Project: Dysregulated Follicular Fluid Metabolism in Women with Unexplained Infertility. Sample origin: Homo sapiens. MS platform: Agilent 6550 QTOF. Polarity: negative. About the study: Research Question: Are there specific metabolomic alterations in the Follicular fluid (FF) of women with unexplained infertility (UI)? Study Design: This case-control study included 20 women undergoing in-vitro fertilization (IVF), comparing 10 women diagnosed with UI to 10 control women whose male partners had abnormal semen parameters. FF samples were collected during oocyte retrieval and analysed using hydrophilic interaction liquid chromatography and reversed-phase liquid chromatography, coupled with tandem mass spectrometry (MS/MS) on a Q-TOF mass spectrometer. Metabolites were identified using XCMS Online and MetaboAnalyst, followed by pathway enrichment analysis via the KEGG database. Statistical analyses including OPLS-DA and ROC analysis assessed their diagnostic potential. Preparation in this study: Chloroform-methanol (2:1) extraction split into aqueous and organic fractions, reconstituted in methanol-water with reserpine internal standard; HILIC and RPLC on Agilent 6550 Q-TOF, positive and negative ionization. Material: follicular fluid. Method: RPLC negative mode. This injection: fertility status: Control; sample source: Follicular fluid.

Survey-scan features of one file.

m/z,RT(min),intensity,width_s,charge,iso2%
152.881,3.68,5.4e2,22,-,-
125.872,3.68,3.2e2,6,-,-
217.849,3.71,7.9e2,47,-,-
132.880,3.73,1.9e3,29,-,-
170.830,3.73,1.0e3,34,-,-
264.989,3.73,4.5e2,11,-,-
280.985,3.73,4.1e2,10,-,-
256.766,3.73,3.6e2,6,-,-
163.000,3.74,4.5e2,19,-,-
262.778,3.74,4.0e2,7,-,-
158.891,3.76,8.3e2,53,-,-
180.988,3.76,6.5e2,8,-,-
165.836,3.76,5.2e2,30,-,-
407.900,3.76,3.6e2,22,-,-
228.987,3.76,3.5e2,17,-,-
157.858,3.78,7.8e2,13,-,-
220.841,3.78,5.9e2,11,-,-
330.917,3.79,1.8e3,204,1,-
160.915,3.79,3.4e2,14,-,-
204.988,3.81,6.1e2,86,-,-
222.840,3.81,4.7e2,16,-,-
242.981,3.81,4.6e2,9,-,-
184.874,3.85,1.1e3,55,-,-
177.841,3.85,6.8e2,14,-,-
234.929,3.85,6.4e2,36,-,-
174.917,3.85,6.3e2,15,-,-
254.984,3.85,4.9e2,30,-,-
216.989,3.85,4.7e2,20,-,-
236.994,3.85,3.9e2,8,-,-
192.928,3.86,6.1e2,17,-,-
192.885,3.86,5.9e2,10,-,-
217.848,3.86,5.7e2,12,-,-
142.947,3.86,4.8e2,14,-,-
218.929,3.86,4.3e2,11,-,-
216.985,3.88,4.7e2,16,-,-
308.992,3.88,3.8e2,10,-,-
336.989,3.88,3.8e2,15,-,-
260.784,3.88,3.3e2,16,-,-
203.796,3.90,1.0e3,155,-,-
207.835,3.90,8.0e2,11,-,-
122.891,3.90,3.5e2,8,-,-
154.990,3.91,4.7e2,11,-,-
268.796,3.91,4.7e2,22,-,-
240.988,3.91,4.2e2,13,-,-
198.949,3.93,1.0e3,8,-,-
254.767,3.93,3.6e2,10,-,-
326.985,3.93,3.3e2,13,-,-
180.988,3.95,6.4e2,8,-,-
118.026,3.95,4.3e2,10,-,-
170.987,3.95,4.1e2,5,-,-
112.984,3.95,3.0e2,10,-,-
135.892,3.96,7.8e2,32,-,-
246.996,3.96,6.9e2,15,-,-
125.871,3.96,5.8e2,35,-,-
286.987,3.96,4.8e2,8,-,-
264.778,3.96,4.2e2,47,-,-
218.986,3.96,3.6e2,9,-,-
292.982,3.96,3.6e2,6,-,-
230.985,3.98,5.4e2,16,-,-
190.891,3.98,4.6e2,14,-,-
344.987,3.98,3.7e2,5,-,-
256.766,3.98,3.6e2,15,-,-
186.053,3.98,3.1e2,11,-,-
232.984,3.98,3.0e2,13,-,-
280.980,4.00,8.1e2,12,-,-
258.920,4.00,5.7e2,8,-,-
332.916,4.00,3.5e2,15,-,-
232.923,4.03,8.0e2,27,-,-
127.868,4.03,5.0e2,54,-,-
331.917,4.03,3.5e2,10,-,-
406.898,4.05,1.5e3,180,-,-
248.993,4.05,5.8e2,15,-,-
165.832,4.05,5.5e2,13,-,-
348.885,4.07,5.7e2,57,-,-
146.984,4.07,5.3e2,11,-,-
204.821,4.07,4.5e2,10,-,-
209.832,4.07,3.8e2,8,-,-
274.991,4.07,3.7e2,7,-,-
220.845,4.08,7.3e2,19,-,-
210.897,4.08,6.4e2,44,-,-
130.991,4.08,6.1e2,45,-,-
216.986,4.08,5.4e2,16,-,-
334.995,4.08,4.2e2,13,-,-
258.815,4.08,4.2e2,10,-,-
117.926,4.08,3.7e2,11,-,-
314.874,4.10,8.3e2,8,-,-
346.888,4.12,8.9e2,220,-,-
308.998,4.12,4.6e2,8,-,-
202.801,4.12,3.8e2,23,-,-
355.012,4.12,3.3e2,4,-,-
238.991,4.12,3.1e2,7,-,-
254.982,4.13,6.4e2,13,-,-
190.991,4.13,5.0e2,16,-,-
260.785,4.13,4.9e2,6,-,-
231.004,4.13,4.1e2,12,-,-
170.832,4.15,1.1e3,47,-,-
192.988,4.15,6.3e2,44,-,-
320.978,4.15,5.1e2,10,-,-
316.874,4.15,5.0e2,44,-,-
258.818,4.15,4.7e2,53,-,-
